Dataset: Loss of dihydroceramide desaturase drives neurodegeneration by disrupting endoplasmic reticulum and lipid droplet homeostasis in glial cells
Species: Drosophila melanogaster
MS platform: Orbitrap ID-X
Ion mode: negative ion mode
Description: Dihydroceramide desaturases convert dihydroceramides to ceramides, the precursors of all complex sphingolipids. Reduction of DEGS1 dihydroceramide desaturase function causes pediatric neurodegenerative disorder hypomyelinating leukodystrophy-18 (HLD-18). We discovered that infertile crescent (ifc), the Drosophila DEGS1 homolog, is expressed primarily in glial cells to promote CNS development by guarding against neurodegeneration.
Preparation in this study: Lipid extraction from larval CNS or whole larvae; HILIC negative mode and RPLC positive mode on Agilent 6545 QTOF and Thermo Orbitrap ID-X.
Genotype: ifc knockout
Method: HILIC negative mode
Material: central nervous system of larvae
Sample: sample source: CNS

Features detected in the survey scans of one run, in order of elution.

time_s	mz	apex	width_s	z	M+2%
268	137.035	5.0e3	43	-	-
268	132.868	4.4e3	9	-	-
268	203.078	3.1e3	9	-	-
268	115.051	2.6e3	21	-	-
268	110.036	2.6e3	34	-	-
268	196.065	2.3e3	17	-	-
268	157.087	2.3e3	39	-	-
269	99.926	9.3e3	15	-	-
269	158.036	3.2e3	36	-	-
269	796.937	3.2e3	11	2	-
269	105.936	1.8e3	19	-	-
271	74.025	2.3e4	21	-	-
271	194.906	2.0e4	30	-	-
271	116.927	9.5e3	13	-	-
271	117.928	4.9e3	11	-	-
271	174.957	4.2e3	32	-	-
271	85.004	3.2e3	9	-	-
271	195.906	2.2e3	15	-	-
273	157.123	6.9e3	15	1	-
273	101.024	5.0e3	19	-	-
273	173.494	5.0e3	13	-	-
273	133.041	4.8e3	11	-	-
273	139.051	3.5e3	13	-	-
273	165.040	3.1e3	7	-	-
273	99.045	2.6e3	34	-	-
273	146.046	2.4e3	20	-	-
273	100.040	2.2e3	17	-	-
273	154.087	2.2e3	24	-	-
273	158.082	1.8e3	19	-	-
275	116.071	1.4e4	56	-	-
275	116.934	1.1e4	41	-	-
275	118.041	4.2e3	15	-	-
275	101.061	3.1e3	22	-	-
275	81.046	3.0e3	17	-	-
275	115.040	2.7e3	15	-	-
277	116.070	2.2e4	11	-	-
277	175.021	1.3e4	7	-	-
277	115.003	5.7e3	7	-	-
277	168.050	5.2e3	34	-	-
277	136.943	4.1e3	26	-	-
